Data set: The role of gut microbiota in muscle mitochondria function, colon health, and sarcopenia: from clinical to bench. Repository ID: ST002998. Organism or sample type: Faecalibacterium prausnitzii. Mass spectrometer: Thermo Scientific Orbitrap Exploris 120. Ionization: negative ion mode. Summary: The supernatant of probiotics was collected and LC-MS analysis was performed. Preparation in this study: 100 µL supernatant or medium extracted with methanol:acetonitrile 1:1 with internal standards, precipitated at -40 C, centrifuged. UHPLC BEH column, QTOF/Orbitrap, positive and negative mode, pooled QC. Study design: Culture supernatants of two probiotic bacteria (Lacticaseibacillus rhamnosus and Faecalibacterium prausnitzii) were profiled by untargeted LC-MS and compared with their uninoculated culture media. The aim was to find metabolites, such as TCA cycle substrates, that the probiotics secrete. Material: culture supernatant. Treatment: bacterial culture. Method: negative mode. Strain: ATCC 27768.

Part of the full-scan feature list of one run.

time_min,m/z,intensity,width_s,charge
0.62,179.1,8.2e6,4,1
0.62,245.0,6.9e6,3,-
0.62,238.1,5.6e6,4,-
0.62,142.1,3.6e6,5,-
0.62,285.2,3.0e6,9,1
0.63,115.1,7.2e6,3,-
0.64,272.1,1.2e7,3,1
0.64,242.1,4.7e6,4,-
0.64,217.1,3.8e6,3,-
0.64,187.1,3.7e6,3,-
0.64,155.1,2.9e6,3,-
0.66,226.1,1.5e8,4,1
0.67,260.1,3.7e7,3,1
0.67,151.0,6.2e6,5,-
0.67,129.0,5.7e6,5,-
0.67,135.0,2.8e6,3,-
0.68,165.1,7.3e7,6,-
0.68,219.1,2.5e7,4,1
0.68,153.1,1.2e7,3,1
0.68,147.0,7.5e6,6,-
0.68,73.0,5.9e6,4,1
0.68,183.1,5.6e6,4,-
0.68,71.0,3.0e6,4,-
0.69,240.1,1.0e8,5,1
0.69,263.1,9.5e6,3,-
0.69,228.0,3.0e6,9,-
0.70,295.1,1.9e7,3,1
0.70,235.1,1.2e7,12,1
0.71,249.1,1.5e7,3,1
0.71,334.1,3.7e6,4,1
0.72,168.1,9.8e7,7,1
0.72,150.1,1.2e7,7,-
0.72,274.1,7.9e6,5,-
0.72,166.1,7.6e6,13,-
0.74,162.1,5.2e6,5,1
0.76,215.1,6.6e6,11,-
0.78,244.1,3.9e7,5,1
0.78,121.0,1.6e7,7,1
0.78,153.1,1.2e7,5,1
0.78,183.1,8.0e6,5,-
0.78,182.0,6.3e6,11,-
0.79,212.1,3.3e7,5,1
0.80,101.1,1.5e7,3,1
0.81,238.1,5.3e6,9,1
0.81,272.1,4.1e6,9,-
0.82,131.1,9.6e7,11,1
0.82,234.1,5.1e7,11,-
0.82,216.1,5.6e6,10,1
0.82,262.1,4.8e6,5,-
0.82,185.1,3.4e6,15,-
0.82,127.1,3.3e6,5,-
0.83,191.0,1.3e7,8,-
0.83,299.1,1.2e7,5,-
0.83,161.1,6.1e6,13,-
0.83,258.1,3.6e6,5,-
0.84,271.1,1.5e7,3,-
0.87,224.1,4.0e6,5,1
0.89,274.1,8.5e7,5,1
0.89,226.1,7.7e6,3,-
0.90,210.1,6.7e7,5,1
0.91,135.0,7.1e6,3,-
0.92,226.1,8.2e6,3,-
0.92,201.1,5.1e6,21,-
0.93,219.1,1.7e7,5,-
0.93,249.1,1.7e7,3,-
0.93,171.0,4.1e6,5,-
0.94,95.0,6.1e7,6,-
0.99,204.1,3.4e6,5,-
1.01,233.1,4.0e8,5,1
1.01,249.1,1.3e8,4,1
1.01,127.1,5.1e6,5,-
1.01,157.1,3.1e6,10,-
1.01,158.0,2.8e6,12,-
1.02,200.1,4.2e7,14,-
1.02,197.0,2.9e7,7,1
1.02,289.1,3.2e6,14,-
1.03,283.1,1.3e7,5,1
1.09,87.0,4.6e8,10,1
1.09,113.0,5.2e6,7,-
1.13,210.1,5.1e7,5,1
1.13,126.0,3.4e7,12,-
1.13,218.1,1.0e7,15,-
1.13,381.1,2.8e6,5,-
1.14,170.0,4.5e7,11,1
1.14,190.1,1.6e7,14,-
1.14,273.1,4.0e6,16,-
1.14,320.0,3.6e6,5,-
1.15,117.1,2.4e7,15,1
1.21,147.1,5.3e6,15,1
1.24,235.1,7.6e6,5,-
1.24,161.0,4.1e6,7,-
1.25,267.1,3.2e6,3,1
1.26,186.1,3.6e6,12,-
1.27,185.0,5.5e6,5,-
1.29,276.1,9.0e6,5,-
1.29,271.1,3.0e6,13,1
1.30,312.1,3.4e7,7,1
1.30,314.1,1.2e7,7,1
1.30,303.1,4.9e6,5,1
1.31,279.0,9.7e6,5,1
